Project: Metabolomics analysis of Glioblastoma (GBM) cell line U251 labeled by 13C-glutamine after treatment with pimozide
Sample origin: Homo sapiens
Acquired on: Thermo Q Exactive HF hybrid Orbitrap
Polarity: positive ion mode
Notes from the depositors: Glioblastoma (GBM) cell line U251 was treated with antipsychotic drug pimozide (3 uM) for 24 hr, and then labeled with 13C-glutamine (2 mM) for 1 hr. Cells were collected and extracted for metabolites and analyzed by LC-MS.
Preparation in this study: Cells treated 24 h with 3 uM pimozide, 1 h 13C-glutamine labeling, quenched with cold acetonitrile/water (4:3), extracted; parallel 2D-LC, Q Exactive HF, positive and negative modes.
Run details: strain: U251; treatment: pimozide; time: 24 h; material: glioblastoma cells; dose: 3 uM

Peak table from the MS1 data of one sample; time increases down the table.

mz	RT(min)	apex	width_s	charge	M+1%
556.440	20.99	2.4e5	2	1	33
311.255	21.00	1.9e5	10	-	-
512.415	21.00	2.7e5	3	1	29
275.257	21.03	7.4e5	2	1	18
424.362	21.03	4.8e5	2	-	-
468.389	21.03	3.8e5	2	1	28
292.284	21.03	7.5e5	2	1	18
380.336	21.04	1.2e6	3	-	-
319.283	21.04	1.1e6	3	-	-
341.265	21.04	5.2e5	2	1	19
381.339	21.04	2.7e5	3	1	15
320.287	21.04	1.9e5	2	1	15
363.309	21.04	1.8e5	3	1	23
242.247	21.08	5.0e5	3	1	17
80.948	21.11	1.8e5	33	-	-
654.330	21.15	2.0e5	2	1	37
333.299	21.17	2.8e5	6	-	-
350.325	21.17	3.2e5	7	1	23
311.294	21.18	2.3e5	5	1	24
306.300	21.30	2.3e5	8	1	23
311.255	21.30	4.7e5	7	1	20
289.273	21.31	3.2e5	7	1	19
92.037	21.40	1.7e5	6	-	-
413.265	21.45	1.6e5	4	1	25
420.331	21.47	8.0e5	3	1	25
425.287	21.47	3.0e5	3	1	25
88.112	21.48	1.9e5	27	-	-
388.253	21.51	3.5e5	153	1	19
74.060	21.51	1.9e5	5	-	-
74.096	21.52	3.4e5	23	1	3
344.227	21.54	3.5e5	143	-	-
300.201	21.54	2.6e5	150	-	-
409.270	21.54	3.0e5	7	1	25
259.190	21.54	1.7e5	5	1	10
95.517	21.54	1.7e5	7	-	-
432.279	21.55	3.0e5	144	-	-
763.601	21.55	6.9e5	5	1	49
550.629	21.58	2.3e5	79	1	44
476.306	21.58	2.0e5	142	-	-
92.037	21.58	1.8e5	2	-	-
256.263	21.58	1.8e5	3	-	-
270.279	21.59	3.9e5	3	1	18
554.174	21.69	8.3e5	3	1	50
371.100	21.69	1.7e5	3	1	40
226.180	21.73	3.6e5	3	1	14
461.329	21.73	2.2e5	5	-	-
228.195	21.73	2.0e5	3	1	17
408.307	21.74	1.8e5	3	1	23
74.060	21.75	2.1e5	16	-	-
537.535	21.76	1.9e5	29	-	-
228.195	21.88	3.1e5	3	1	16
244.190	21.88	1.9e5	3	-	-
226.180	21.88	2.5e5	4	-	-
536.165	21.91	3.0e5	19	-	-
284.294	21.94	1.8e5	4	1	23
610.181	22.04	2.3e5	19	1	53
384.346	22.04	2.0e5	5	1	27
406.328	22.04	1.8e5	5	1	23
329.156	22.04	1.7e5	27	-	-
338.341	22.08	2.7e5	4	1	23
326.876	22.11	3.3e5	1	-	-
123.964	22.11	1.3e6	1	-	-
123.080	22.11	1.3e6	1	-	-
420.884	22.11	1.2e6	1	-	-
138.091	22.11	1.1e6	1	-	-
107.967	22.11	1.0e6	1	-	-
284.910	22.11	9.8e5	1	-	-
104.107	22.11	9.2e5	1	-	-
162.907	22.11	8.8e5	1	-	-
230.938	22.11	8.0e5	1	-	-
202.180	22.11	7.5e5	1	-	-
243.941	22.11	5.9e5	1	-	-
366.912	22.11	5.5e5	1	-	-
120.102	22.11	5.5e5	1	-	-
277.910	22.11	5.1e5	1	-	-
139.050	22.11	4.8e5	1	-	-
110.096	22.11	4.6e5	1	-	-
88.112	22.11	4.4e5	1	-	-
138.127	22.11	4.3e5	1	-	-
123.091	22.11	4.1e5	1	-	-
60.081	22.11	4.0e5	1	-	-
131.961	22.11	3.6e5	1	-	-
165.113	22.11	3.6e5	1	-	-
87.055	22.11	3.2e5	1	-	-
305.156	22.11	2.8e5	1	-	-
184.169	22.11	2.8e5	1	-	-
298.925	22.11	2.8e5	1	-	-
286.906	22.11	2.6e5	1	-	-
232.935	22.11	2.4e5	1	-	-
97.076	22.11	2.1e5	1	-	-
152.107	22.11	1.9e5	1	-	-
311.928	22.11	1.9e5	0	-	-
60.056	22.11	1.3e6	1	-	-
172.980	22.11	1.3e6	1	-	-
444.929	22.11	1.3e6	1	-	-
308.954	22.11	1.2e6	1	-	-
213.146	22.11	1.0e6	1	-	-
261.130	22.11	9.9e5	1	-	-
265.111	22.11	8.0e5	1	-	-
222.112	22.11	7.9e5	1	-	-
113.071	22.11	7.5e5	1	-	-
317.901	22.11	6.8e5	1	-	-
154.122	22.11	6.3e5	1	-	-
249.914	22.11	6.3e5	1	-	-
512.916	22.11	5.9e5	1	-	-
147.053	22.11	5.3e5	1	-	-
121.039	22.11	4.8e5	1	-	-
88.076	22.11	4.7e5	1	-	-
434.900	22.11	4.5e5	0	-	-
187.144	22.11	4.4e5	1	-	-
88.050	22.11	4.0e5	1	-	-
83.060	22.11	3.9e5	1	-	-
331.917	22.11	3.6e5	1	-	-
320.863	22.11	3.6e5	0	-	-
546.279	22.11	3.2e5	1	-	-
174.149	22.11	3.2e5	1	-	-
242.925	22.11	3.2e5	1	-	-
86.096	22.11	2.9e5	1	-	-
114.066	22.11	2.9e5	1	-	-
312.877	22.11	2.9e5	1	-	-
192.138	22.11	2.7e5	1	-	-
291.925	22.11	2.6e5	1	-	-
132.102	22.11	2.5e5	1	-	-
413.884	22.11	2.3e5	1	-	-
215.125	22.11	2.3e5	1	-	-
94.065	22.11	2.1e5	1	-	-
208.133	22.11	1.9e5	1	-	-
388.897	22.12	1.2e6	1	1	29
374.881	22.12	1.1e6	1	-	-
322.904	22.12	9.8e5	1	-	-
308.889	22.12	9.0e5	1	-	-
161.596	22.12	8.9e5	1	2	20
334.926	22.12	8.2e5	1	-	-
456.885	22.12	7.9e5	1	-	-
442.868	22.12	6.8e5	1	-	-
100.112	22.12	6.3e5	1	-	-
402.912	22.12	5.2e5	1	-	-
132.077	22.12	4.3e5	1	-	-
376.877	22.12	4.2e5	1	-	-
296.865	22.12	3.6e5	1	-	-
310.882	22.12	3.5e5	1	-	-
145.979	22.12	3.3e5	2	-	-
446.856	22.12	2.7e5	0	-	-
458.880	22.12	2.6e5	1	-	-
151.096	22.12	2.5e5	1	-	-
354.931	22.12	2.2e5	3	-	-
254.918	22.12	1.3e6	1	-	-
268.933	22.12	7.3e5	1	-	-
225.962	22.12	7.1e5	1	-	-
211.946	22.12	6.3e5	1	-	-
240.902	22.12	6.1e5	1	-	-
72.081	22.12	5.9e5	1	-	-
183.993	22.12	5.4e5	1	-	-
524.298	22.12	4.4e5	2	1	23
89.107	22.12	4.1e5	1	-	-
402.848	22.12	4.1e5	1	-	-
224.989	22.12	3.5e5	3	-	-
416.864	22.12	3.0e5	0	-	-
213.942	22.12	2.9e5	1	-	-
146.165	22.12	2.9e5	1	-	-
156.990	22.12	1.1e6	1	-	-
91.505	22.12	1.1e6	1	-	-
112.520	22.12	1.0e6	1	-	-
174.957	22.12	9.6e5	3	-	-
143.981	22.12	9.5e5	1	-	-
209.013	22.12	9.4e5	1	-	-
121.023	22.12	8.6e5	1	-	-
188.978	22.12	7.6e5	1	-	-
373.892	22.12	5.8e5	1	-	-
400.853	22.12	5.7e5	1	-	-
176.953	22.12	5.2e5	3	-	-
387.908	22.12	5.1e5	1	-	-
375.887	22.12	4.5e5	1	-	-
414.869	22.12	4.4e5	1	-	-
114.016	22.12	4.3e5	1	-	-
350.875	22.12	3.9e5	1	-	-
131.533	22.12	3.8e5	1	-	-
182.962	22.12	3.7e5	3	-	-
348.877	22.12	3.3e5	1	-	-
332.865	22.12	3.0e5	0	-	-
169.984	22.12	2.7e5	1	-	-
364.891	22.12	2.7e5	1	-	-
343.923	22.12	2.6e5	0	-	-
386.837	22.12	2.4e5	1	-	-
115.525	22.12	2.3e5	1	-	-
334.861	22.12	2.2e5	1	-	-
133.974	22.12	1.2e6	1	-	-
109.019	22.12	1.2e6	1	-	-
78.999	22.12	1.1e6	1	-	-
145.954	22.12	1.1e6	1	-	-
101.011	22.12	1.1e6	1	-	-
305.904	22.12	1.1e6	1	-	-
126.967	22.12	9.8e5	1	-	-
307.900	22.12	9.3e5	1	-	-
346.931	22.12	9.0e5	1	-	-
142.991	22.12	8.9e5	1	-	-
323.915	22.12	8.6e5	1	-	-
89.002	22.12	8.6e5	1	-	-
140.975	22.12	8.5e5	1	-	-
319.920	22.12	8.5e5	1	-	-
